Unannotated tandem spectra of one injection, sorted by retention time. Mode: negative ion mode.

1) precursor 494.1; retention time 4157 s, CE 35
397.9[0.04]; 447.3[0.04]; 448.1[0.12]; 449.7[0.04]; 450.6[0.04]; 455.4[0.28]; 456.3[1.00]; 457.2[0.61]; 458.3[0.70]; 476.0[0.11]; 485.2[0.08]

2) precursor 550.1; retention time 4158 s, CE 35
201.8[0.14]; 219.9[0.70]; 454.3[1.00]; 481.8[0.06]; 504.2[0.05]; 514.3[0.28]; 532.0[0.13]; 532.7[0.05]; 541.3[0.04]

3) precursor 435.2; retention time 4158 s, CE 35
197.5[0.04]; 205.0[0.06]; 229.0[0.18]; 231.3[0.10]; 233.1[0.11]; 237.1[0.07]; 239.2[0.09]; 242.0[0.09]; 246.1[0.08]; 250.1[0.04]; 287.2[0.31]; 289.3[0.10]; 298.8[0.04]; 301.0[0.11]; 321.2[0.42]; 322.2[0.15]; 335.4[0.12]; 337.1[0.06]; 339.1[0.08]; 353.4[0.56]; 360.9[0.10]; 367.3[0.04]; 371.3[0.50]; 389.1[1.00]; 391.2[0.23]; 399.1[0.39]; 400.0[0.43]; 402.7[0.06]; 404.7[0.15]; 407.4[0.14]; 408.2[0.05]; 415.2[0.05]; 417.1[0.91]; 417.8[0.26]; 418.5[0.13]; 426.6[0.27]

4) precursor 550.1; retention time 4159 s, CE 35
166.9[0.05]; 203.2[0.03]; 203.9[0.08]; 219.9[0.10]; 221.9[0.98]; 311.3[0.04]; 337.2[0.06]; 435.3[0.04]; 454.5[0.04]; 456.3[1.00]; 483.5[0.08]; 484.9[0.03]; 495.4[0.03]; 505.6[0.04]; 507.5[0.04]; 514.4[0.22]; 516.4[0.18]; 533.3[0.03]; 533.9[0.04]; 534.9[0.04]

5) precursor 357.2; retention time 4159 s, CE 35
201.1[0.05]; 243.2[0.04]; 257.2[0.06]; 271.3[0.04]; 285.3[0.07]; 288.9[0.03]; 311.1[0.07]; 313.2[0.05]; 323.4[0.11]; 339.3[1.00]; 341.3[0.11]

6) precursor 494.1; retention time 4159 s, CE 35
447.6[0.08]; 448.2[0.04]; 455.6[0.33]; 456.2[1.00]; 457.3[0.45]; 458.3[0.64]; 475.2[0.04]; 476.1[0.11]

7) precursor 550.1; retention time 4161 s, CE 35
201.8[0.11]; 219.8[0.64]; 436.3[0.06]; 449.0[0.04]; 454.3[1.00]; 503.9[0.06]; 514.2[0.32]; 547.2[0.03]

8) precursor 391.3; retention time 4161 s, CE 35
287.3[0.04]; 289.1[0.03]; 303.3[0.03]; 305.1[0.04]; 323.1[0.03]; 327.3[0.13]; 337.0[0.05]; 345.1[1.00]; 346.1[0.06]; 347.5[0.04]; 355.3[0.06]; 373.2[0.20]

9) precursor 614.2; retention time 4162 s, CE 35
298.5[0.34]; 327.3[0.09]; 332.3[0.15]; 338.8[0.20]; 369.4[0.11]; 376.1[0.10]; 386.3[0.16]; 416.3[0.35]; 458.1[0.09]; 482.2[0.08]; 489.8[0.26]; 521.8[0.14]; 525.7[0.15]; 528.3[0.10]; 534.6[0.13]; 549.0[0.07]; 550.0[0.09]; 556.2[0.15]; 568.1[0.22]; 578.2[0.39]; 595.5[0.44]; 596.2[1.00]; 598.7[0.39]; 614.4[0.44]

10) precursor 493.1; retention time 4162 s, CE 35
408.3[0.04]; 446.3[0.08]; 447.6[0.11]; 449.2[0.03]; 454.2[0.57]; 455.3[0.47]; 456.3[1.00]; 457.3[0.71]; 475.2[0.09]; 476.2[0.03]

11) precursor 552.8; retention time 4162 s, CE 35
166.8[0.05]; 202.7[0.04]; 203.9[0.20]; 205.0[0.06]; 219.9[0.15]; 220.9[0.04]; 221.9[0.77]; 222.7[0.03]; 394.2[0.08]; 454.5[0.06]; 455.3[0.03]; 456.3[1.00]; 457.3[0.18]; 484.4[0.04]; 506.2[0.13]; 507.9[0.08]; 514.1[0.18]; 516.1[0.18]; 534.3[0.07]; 543.1[0.07]

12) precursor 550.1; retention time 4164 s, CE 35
201.8[0.13]; 219.9[0.60]; 454.2[1.00]; 492.2[0.06]; 503.8[0.07]; 514.4[0.26]; 532.0[0.11]

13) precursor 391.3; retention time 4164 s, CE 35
201.3[0.06]; 229.3[0.03]; 261.1[0.04]; 289.0[0.04]; 311.6[0.04]; 327.4[0.21]; 337.2[0.03]; 345.3[1.00]; 347.0[0.06]; 355.2[0.06]; 372.6[0.05]; 373.2[0.16]; 373.8[0.04]

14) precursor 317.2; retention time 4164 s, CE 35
270.9[0.03]; 299.2[1.00]; 301.2[0.04]

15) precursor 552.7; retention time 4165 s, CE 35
203.9[0.13]; 219.9[0.04]; 221.8[0.98]; 222.9[0.06]; 384.4[0.05]; 404.8[0.03]; 456.2[1.00]; 457.3[0.15]; 471.5[0.06]; 496.4[0.04]; 498.2[0.04]; 505.8[0.05]; 506.6[0.09]; 507.9[0.07]; 508.7[0.15]; 513.1[0.03]; 514.2[0.08]; 516.2[0.29]; 527.0[0.06]; 531.2[0.04]; 534.4[0.10]; 536.2[0.06]

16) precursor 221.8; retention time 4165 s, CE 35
80.0[0.03]; 109.2[0.05]; 127.1[0.08]; 175.9[0.07]; 177.0[0.05]; 178.0[0.05]; 179.0[0.10]; 200.7[0.03]; 203.9[1.00]; 205.0[0.46]; 221.9[0.08]

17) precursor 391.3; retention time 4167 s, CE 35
327.4[0.10]; 337.4[0.04]; 345.2[1.00]; 347.3[0.12]; 355.3[0.04]; 356.2[0.03]; 373.2[0.29]

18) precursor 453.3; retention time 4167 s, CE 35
200.9[0.03]; 407.4[1.00]; 409.0[0.04]; 434.4[0.04]; 435.2[0.13]; 438.9[0.03]

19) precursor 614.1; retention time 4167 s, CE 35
291.4[0.11]; 307.3[0.08]; 352.4[0.12]; 361.3[0.11]; 429.6[0.08]; 440.0[0.16]; 469.8[0.15]; 503.8[0.13]; 516.8[0.12]; 530.2[0.30]; 535.1[0.73]; 546.2[0.05]; 551.4[0.12]; 552.6[0.24]; 554.4[0.22]; 558.3[0.06]; 567.6[0.79]; 568.6[0.28]; 570.0[0.20]; 575.2[0.16]; 577.8[0.22]; 579.7[0.05]; 583.8[0.05]; 587.3[0.33]; 596.2[1.00]; 597.0[0.14]; 599.2[0.10]

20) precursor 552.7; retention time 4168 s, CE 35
202.8[0.04]; 203.8[0.21]; 219.9[0.07]; 220.8[0.03]; 221.8[1.00]; 223.0[0.04]; 352.1[0.05]; 433.3[0.03]; 454.4[0.03]; 456.3[0.99]; 457.2[0.16]; 460.0[0.05]; 484.2[0.07]; 506.1[0.05]; 507.0[0.03]; 508.0[0.03]; 514.1[0.19]; 515.3[0.05]; 516.2[0.36]; 517.2[0.05]; 535.0[0.05]; 543.0[0.04]

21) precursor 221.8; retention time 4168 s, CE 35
126.9[0.09]; 177.1[0.06]; 203.8[1.00]; 205.1[0.25]; 206.2[0.04]; 222.0[0.07]

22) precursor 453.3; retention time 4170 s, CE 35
201.0[0.06]; 407.3[1.00]; 435.1[0.04]

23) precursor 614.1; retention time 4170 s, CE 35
282.0[0.26]; 361.0[0.41]; 362.4[0.17]; 462.2[0.26]; 472.3[0.25]; 499.5[0.22]; 518.1[0.35]; 524.3[0.33]; 537.9[0.26]; 540.5[0.51]; 544.4[0.31]; 545.6[0.69]; 547.5[0.74]; 551.9[0.69]; 568.2[0.14]; 570.4[0.63]; 577.4[0.29]; 578.2[0.57]; 584.4[0.56]; 596.0[0.51]; 597.0[1.00]; 605.5[0.34]; 608.4[0.96]

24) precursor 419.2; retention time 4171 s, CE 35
124.9[0.06]; 249.3[0.04]; 288.9[0.04]; 291.3[0.04]; 311.0[0.04]; 327.3[0.09]; 337.4[0.19]; 345.1[0.05]; 355.3[0.77]; 373.1[1.00]; 375.1[0.12]; 376.0[0.05]; 383.0[0.14]; 384.2[0.22]; 399.2[0.03]; 401.0[0.21]; 401.9[0.07]; 410.3[0.05]

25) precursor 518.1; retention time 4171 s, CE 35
213.2[0.11]; 243.6[0.03]; 291.0[0.05]; 295.2[0.03]; 307.8[0.03]; 439.2[0.04]; 446.2[0.11]; 454.3[0.05]; 455.5[0.23]; 456.2[0.03]; 472.3[0.06]; 475.0[0.05]; 480.1[0.06]; 482.2[1.00]; 482.8[0.08]; 491.6[0.04]; 499.1[0.08]; 500.0[0.11]; 500.9[0.05]

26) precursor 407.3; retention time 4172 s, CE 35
293.0[0.10]; 311.1[0.72]; 312.0[0.08]; 329.4[0.08]; 343.4[0.53]; 361.3[0.58]; 389.4[1.00]

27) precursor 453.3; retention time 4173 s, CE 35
201.1[0.03]; 407.4[1.00]; 409.7[0.05]; 435.2[0.09]; 439.4[0.06]

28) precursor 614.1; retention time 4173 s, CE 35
331.1[0.05]; 345.0[0.06]; 349.3[0.14]; 374.0[0.32]; 414.1[0.15]; 514.1[0.65]; 523.4[0.39]; 527.8[0.29]; 533.4[0.05]; 547.0[0.05]; 552.2[0.41]; 567.8[1.00]; 568.5[0.52]; 570.5[0.45]; 571.8[0.09]; 577.7[0.06]; 594.3[0.07]; 595.4[0.82]; 597.7[0.05]

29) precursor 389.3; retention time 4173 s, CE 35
131.1[0.05]; 158.7[0.07]; 173.2[0.04]; 185.4[0.04]; 191.1[0.04]; 199.1[0.04]; 215.2[0.08]; 227.2[0.04]; 231.2[0.06]; 233.4[0.11]; 247.3[0.12]; 257.5[0.03]; 261.3[0.10]; 277.2[0.03]; 281.1[0.20]; 284.8[0.05]; 287.4[0.07]; 289.3[0.11]; 293.0[0.10]; 300.6[0.06]; 313.3[0.03]; 316.8[0.05]; 321.0[0.06]; 329.5[0.03]; 335.3[0.03]; 343.2[0.32]; 345.2[0.06]; 346.1[0.03]; 353.3[0.22]; 369.4[0.04]; 371.3[1.00]; 372.7[0.04]; 373.5[0.22]; 374.5[0.04]

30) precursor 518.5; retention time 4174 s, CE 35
258.0[0.04]; 271.2[0.04]; 388.7[0.06]; 429.1[0.03]; 446.3[0.13]; 447.3[0.08]; 455.4[0.17]; 456.3[0.04]; 472.2[0.10]; 475.2[0.04]; 480.4[0.08]; 482.2[1.00]; 483.3[0.25]; 501.2[0.07]

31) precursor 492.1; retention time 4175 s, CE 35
445.6[0.11]; 446.4[0.04]; 454.2[0.45]; 455.3[0.29]; 456.3[1.00]

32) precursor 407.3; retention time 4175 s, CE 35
293.0[0.10]; 311.0[0.61]; 329.5[0.03]; 338.9[0.03]; 343.3[0.26]; 361.3[0.47]; 362.8[0.04]; 363.5[0.04]; 369.7[0.03]; 371.0[0.04]; 389.4[1.00]

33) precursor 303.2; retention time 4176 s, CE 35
285.2[1.00]

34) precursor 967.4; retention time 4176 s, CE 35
807.3[0.17]; 843.1[0.32]; 879.6[0.29]; 904.8[0.32]; 921.3[0.28]; 947.0[1.00]

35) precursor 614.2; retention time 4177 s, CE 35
258.0[0.28]; 346.4[0.15]; 355.1[0.08]; 375.1[0.47]; 394.3[0.23]; 399.3[0.13]; 451.4[0.08]; 488.0[0.86]; 530.2[0.46]; 543.5[0.26]; 549.1[0.16]; 549.9[0.49]; 567.5[0.16]; 568.6[0.20]; 570.0[0.78]; 571.1[0.10]; 576.6[0.81]; 578.3[0.30]; 585.3[0.40]; 592.6[0.09]; 593.7[0.09]; 595.6[1.00]; 597.1[0.77]

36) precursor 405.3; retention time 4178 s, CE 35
341.4[0.28]; 359.2[1.00]; 387.4[0.08]

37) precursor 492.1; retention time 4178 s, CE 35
407.2[0.04]; 445.6[0.10]; 446.6[0.04]; 454.3[0.45]; 455.3[0.39]; 456.3[1.00]

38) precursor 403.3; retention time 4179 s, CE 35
144.8[0.03]; 158.9[0.03]; 290.3[0.03]; 309.3[0.04]; 310.9[0.03]; 317.8[0.07]; 339.3[0.48]; 357.2[1.00]; 358.7[0.03]; 385.2[0.16]; 392.5[0.07]

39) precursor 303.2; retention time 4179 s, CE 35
285.2[1.00]; 287.3[0.03]

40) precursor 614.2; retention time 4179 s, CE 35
235.0[0.33]; 263.7[0.32]; 283.4[0.85]; 347.2[0.29]; 471.5[0.52]; 480.2[0.88]; 486.4[0.34]; 510.1[0.38]; 517.4[0.44]; 518.1[0.18]; 523.5[0.29]; 524.1[0.25]; 546.1[0.39]; 551.3[0.74]; 567.0[0.85]; 569.6[0.24]; 577.8[0.21]; 579.3[1.00]; 584.8[0.30]; 587.8[0.92]; 593.4[0.93]; 596.2[0.28]; 596.9[0.28]; 597.9[0.74]; 608.9[0.92]

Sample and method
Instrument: LTQ-FT (Thermo Fisher Scientific)
Sample: blank or medium control
Study: LC-MS analysis of parsley
Accession: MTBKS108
